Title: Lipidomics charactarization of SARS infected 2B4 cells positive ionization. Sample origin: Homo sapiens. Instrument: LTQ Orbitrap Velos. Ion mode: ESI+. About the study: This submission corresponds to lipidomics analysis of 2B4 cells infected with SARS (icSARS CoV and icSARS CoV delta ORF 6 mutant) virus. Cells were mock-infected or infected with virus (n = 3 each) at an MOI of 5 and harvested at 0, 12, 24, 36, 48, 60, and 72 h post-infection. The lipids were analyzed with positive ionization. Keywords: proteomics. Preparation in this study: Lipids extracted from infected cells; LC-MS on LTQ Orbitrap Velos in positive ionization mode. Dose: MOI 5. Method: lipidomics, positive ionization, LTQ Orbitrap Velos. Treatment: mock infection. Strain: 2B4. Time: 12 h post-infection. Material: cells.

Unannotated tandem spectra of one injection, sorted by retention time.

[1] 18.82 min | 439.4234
315.1474 6
351.2217 6
352.3324 32
365.1944 7
369.1889 13
376.3155 7
383.2350 17
403.3008 100
421.2808 34
422.3322 67

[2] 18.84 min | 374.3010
87.0312 11
255.2227 14
270.3277 5
288.2499 6
318.1714 10
355.2789 4
356.2708 19
357.1954 7
358.0476 45
374.2989 100

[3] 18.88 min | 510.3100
104.1067 26
184.0726 100
191.0330 6
247.0957 17
248.0988 4
341.1372 2
367.2828 6
368.2865 4
369.2887 22
492.3421 7

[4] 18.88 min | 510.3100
184.0417 37
247.0650 20
287.1339 4
367.2767 23
368.2792 26
369.2850 100
453.2432 6
454.2550 5
492.3544 76
493.3284 14

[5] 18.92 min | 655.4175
184.0155 5
259.0866 15
298.2616 11
324.2548 2
581.3641 9
597.0507 2
599.3530 29
619.5163 2
625.4750 2
637.5053 100

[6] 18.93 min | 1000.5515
457.3583 6
475.3073 17
549.3205 100
569.2914 10
741.3996 50
759.3947 61
793.5685 11
833.5564 45
965.0488 8
965.6562 21

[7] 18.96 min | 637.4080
184.0331 2
188.0365 3
203.0737 9
219.1389 1
259.1366 100
260.1306 3
379.2283 2
419.2396 1
581.3660 17
619.4302 2

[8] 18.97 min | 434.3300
328.3130 2
333.2383 100
334.2454 38
363.2398 66
364.2476 26
403.3295 12
404.3281 9
415.3131 15
416.3167 14
417.2738 2

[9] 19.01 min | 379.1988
195.0655 7
323.1474 100
333.2301 6
343.1930 37
346.1736 22
347.1620 30
351.1911 16
360.1942 6
361.2323 40
362.1838 5

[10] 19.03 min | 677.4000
184.0126 6
377.2061 4
399.2548 2
548.3120 2
604.4982 2
617.4384 80
631.3869 2
647.4594 5
659.5322 11
660.4810 100

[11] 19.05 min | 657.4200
298.2571 7
299.2405 9
583.3523 6
597.2146 7
599.3437 6
601.3104 18
611.3850 17
627.3077 17
639.2839 100
640.2186 43

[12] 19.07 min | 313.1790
201.0212 14
229.1046 7
253.1551 6
257.0852 100
267.1865 32
268.2314 20
271.1278 20
281.2391 10
285.1294 11
295.1556 61

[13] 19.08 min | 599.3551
259.1029 21
313.2520 19
339.1770 10
347.2348 6
470.2700 7
543.2912 35
553.3849 6
563.3484 10
581.3202 100
582.2335 80

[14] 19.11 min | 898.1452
339.9815 12
496.1805 3
524.1115 100
542.0728 12
837.6678 2
880.9789 11
881.6175 2

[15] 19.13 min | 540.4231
195.0696 33
225.0319 5
270.2427 4
281.1187 76
342.2025 5
358.1931 100
492.4083 4
522.3024 31
523.3276 16
540.4185 82

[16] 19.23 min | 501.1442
122.0810 3
233.1500 8
270.2784 3
303.2282 14
304.2836 12
315.2274 4
349.2698 65
385.3058 6
431.3476 100
465.2724 4

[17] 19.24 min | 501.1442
288.2598 4
304.2548 21
349.2509 12
397.2831 4
431.3777 100
445.2435 8
465.2797 6
482.3554 6
483.3442 18
484.2261 49

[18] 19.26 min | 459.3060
290.1868 25
311.1688 31
325.1922 37
339.2016 22
366.2763 32
383.2573 100
396.2416 69
403.1863 57
441.3122 22
442.3058 64

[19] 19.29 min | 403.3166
251.1069 29
303.2015 12
311.2023 4
315.2061 31
321.1926 5
329.1402 3
333.2079 100
343.2073 5
347.1789 16
385.2236 28

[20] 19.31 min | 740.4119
173.0106 6
457.2603 4
475.2329 31
493.2442 4
573.3492 11
607.3740 4
704.4892 8
705.3976 100
722.4454 10
723.4024 40

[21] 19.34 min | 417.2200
119.0472 11
120.0094 8
288.2592 38
289.2616 13
329.2120 6
343.1209 8
347.2357 6
354.3253 11
361.1755 100
399.2281 42

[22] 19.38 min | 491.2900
183.0279 8
193.0937 15
221.0890 31
239.1168 22
417.1774 23
421.3026 8
435.2151 100
447.3055 13
455.2821 20
473.2365 63

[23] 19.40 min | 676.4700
119.0851 48
120.0884 13
133.0641 3
184.0727 100
198.0002 4
267.1219 6
301.1815 3
323.1885 4
324.1855 4
459.7128 4

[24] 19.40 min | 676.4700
184.0400 15
546.3121 43
547.3239 63
564.2883 14
585.4022 13
602.4390 43
603.3906 100
641.4501 30
658.4646 14
659.4057 83

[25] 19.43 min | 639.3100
219.1735 60
324.3058 29
393.0848 11
394.0880 14
525.1779 13
526.1821 49
527.1845 47
582.2446 73
583.2473 100
583.3602 19

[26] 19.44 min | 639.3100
324.3179 3
526.2377 3
527.3056 5
581.5123 17
582.3223 100
583.2134 59
583.9463 3

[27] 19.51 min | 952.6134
867.6343 15
870.5215 22
882.5204 12
892.6346 17
896.6002 42
898.4004 17
917.3699 42
918.5247 17
934.5261 100
935.4893 55

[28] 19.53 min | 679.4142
401.2815 14
619.4615 15
649.3215 6
661.4050 24
662.4579 100

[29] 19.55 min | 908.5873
272.2941 30
559.4377 37
648.6705 30
723.3710 21
756.5023 19
812.4647 23
872.8195 27
873.5746 48
890.5278 100
891.5999 69

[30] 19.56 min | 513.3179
191.0932 26
209.0565 100
265.0917 50
341.1227 46
415.2102 19
457.2287 20
469.2346 18
494.3244 21
495.3421 59
496.3102 23

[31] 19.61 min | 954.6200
620.2914 25
791.3981 25
856.4455 24
894.7552 27
898.0877 31
918.5341 35
919.5071 57
936.5715 100
937.2678 29
937.9930 60

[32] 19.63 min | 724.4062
364.3574 10
539.4891 9
626.4804 10
637.3646 15
664.5377 26
668.4101 11
689.4855 18
694.3644 19
706.4837 61
707.4821 100

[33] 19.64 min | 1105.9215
845.5617 40
986.5161 64
1020.6593 82
1021.5424 58
1033.7552 45
1043.4744 42
1045.8798 41
1070.6241 56
1087.5699 100
1088.4637 82

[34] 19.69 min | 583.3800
163.1112 5
219.1735 100
338.0261 4
339.0275 4
394.0876 4
395.0906 5
471.1208 5
526.1833 5
527.1845 24
527.2984 7

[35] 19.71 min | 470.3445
226.1767 2
270.2448 49
288.1691 6
298.2513 2
413.0512 5
414.0531 22
415.0526 2
451.3737 3
452.3305 100
453.3002 6

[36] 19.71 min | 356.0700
91.0572 22
92.0568 3
266.9976 4
267.9976 6
268.9773 8
269.9771 7
285.0087 100
286.0089 98
340.0381 3
356.0691 90

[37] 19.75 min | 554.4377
295.1510 22
324.1782 4
354.1942 7
356.2361 2
372.2104 100
413.2473 10
510.3958 2
536.3564 10
537.2834 7
554.4384 24

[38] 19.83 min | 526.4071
211.0709 6
267.1190 5
326.1581 8
344.1879 100
385.2612 7
469.1321 16
470.1344 23
471.1643 5
508.3548 9
509.3837 9

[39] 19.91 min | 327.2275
211.0983 10
245.1784 10
250.9445 30
271.0484 66
281.1974 19
284.2875 9
285.1448 19
291.3008 10
299.1363 20
309.1856 100

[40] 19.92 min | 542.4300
195.0759 30
196.0657 22
281.1392 51
282.1381 59
283.1281 14
358.1994 59
359.1996 100
360.1803 32
524.4142 6
525.3622 6

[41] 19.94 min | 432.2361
270.3175 6
289.0285 100
316.2831 7
330.1779 7
349.1993 14
361.2114 9
376.2021 9
413.3335 6
414.2740 23
415.2260 49

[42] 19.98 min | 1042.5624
289.1418 13
493.2279 47
573.3148 15
609.3563 3
737.4987 3
777.4025 100
857.5429 31
909.5436 5
927.4791 7
1025.5217 9

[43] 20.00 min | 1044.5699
289.1018 14
493.3135 29
494.2423 37
495.2664 15
777.4106 15
778.4285 53
779.4406 100
858.6157 11
859.5059 35
1027.6097 19

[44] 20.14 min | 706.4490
183.9903 15
521.2505 24
559.2983 12
577.2952 100
615.3609 9
633.4316 16
670.5590 7
671.4106 14
688.4661 35
689.4283 32

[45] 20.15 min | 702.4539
133.0859 10
184.0726 92
219.1737 14
295.1164 92
351.1784 27
415.1745 14
443.1680 100
499.2300 19
519.3612 17
555.2923 11

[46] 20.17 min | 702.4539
461.1369 18
499.2017 12
517.1683 65
555.2936 42
573.2073 100
611.3972 5
629.2658 6
643.3508 11
684.3849 8
685.4731 15

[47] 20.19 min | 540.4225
149.0316 5
151.0982 4
195.0777 53
281.1082 100
282.0515 5
358.1896 34
492.3976 6
522.3936 6
523.4152 9
540.4175 96

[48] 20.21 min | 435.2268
193.1140 2
305.0753 5
323.0897 19
343.1206 1
361.1481 24
379.1329 100
379.7402 5
389.2159 1
399.1721 2
417.2268 14

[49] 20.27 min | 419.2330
135.0800 16
289.0616 60
303.2283 25
307.0721 38
307.1080 15
330.2471 15
345.1239 100
363.1357 52
401.1860 43
419.2285 27

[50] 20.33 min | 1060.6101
251.1482 4
265.2128 9
493.3115 5
535.3179 23
549.3130 23
777.4412 5
819.4672 82
833.4756 100
1043.4999 31
1060.6001 5

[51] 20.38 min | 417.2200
119.0498 19
120.0554 12
129.0509 25
288.2935 13
297.0880 11
315.2205 15
329.1174 12
361.1534 100
389.2075 66
399.2445 53

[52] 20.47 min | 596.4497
140.9672 3
237.0655 6
281.1027 20
293.1137 4
337.1489 100
338.2043 4
414.2228 31
455.3128 4
578.3250 11
579.2398 5

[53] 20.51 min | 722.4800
177.0371 100
177.8645 2
221.0726 3
291.2159 7
309.1697 3
335.2083 4
661.3840 2
662.4785 15
704.5079 7
705.4881 46

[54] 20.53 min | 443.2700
288.2357 15
299.1205 14
330.1254 13
368.1615 21
369.1806 21
386.1830 21
387.1958 100
424.2912 17
425.2781 59
443.2697 68

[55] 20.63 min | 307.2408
145.0452 19
195.1110 17
201.1646 65
233.1274 1
249.1635 3
251.0805 100
251.8586 4
289.2141 8
290.2352 3
307.2409 2

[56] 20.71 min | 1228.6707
419.1918 20
549.3299 40
569.3120 7
609.4076 8
703.3608 28
833.4822 89
853.5200 16
987.5436 90
1077.6554 10
1117.6108 100

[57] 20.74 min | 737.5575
263.2880 44
552.4562 23
639.4828 40
677.4525 30
681.3254 37
691.3700 18
701.6249 25
707.5057 21
719.3771 100
720.4318 92

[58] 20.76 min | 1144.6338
573.3928 6
595.3637 19
741.4044 7
839.4778 11
857.5074 34
879.4499 62
909.4808 11
1029.5698 8
1126.4663 8
1127.5941 100

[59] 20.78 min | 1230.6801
550.3862 15
704.4675 17
705.4263 11
833.5503 13
834.4886 43
835.4924 50
988.5071 25
989.5093 59
1118.7512 17
1119.6372 100

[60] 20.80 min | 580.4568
184.0127 4
221.0462 3
265.0888 5
321.1567 100
336.2959 3
398.2222 38
446.2747 3
525.1609 18
562.3953 8
571.5029 7
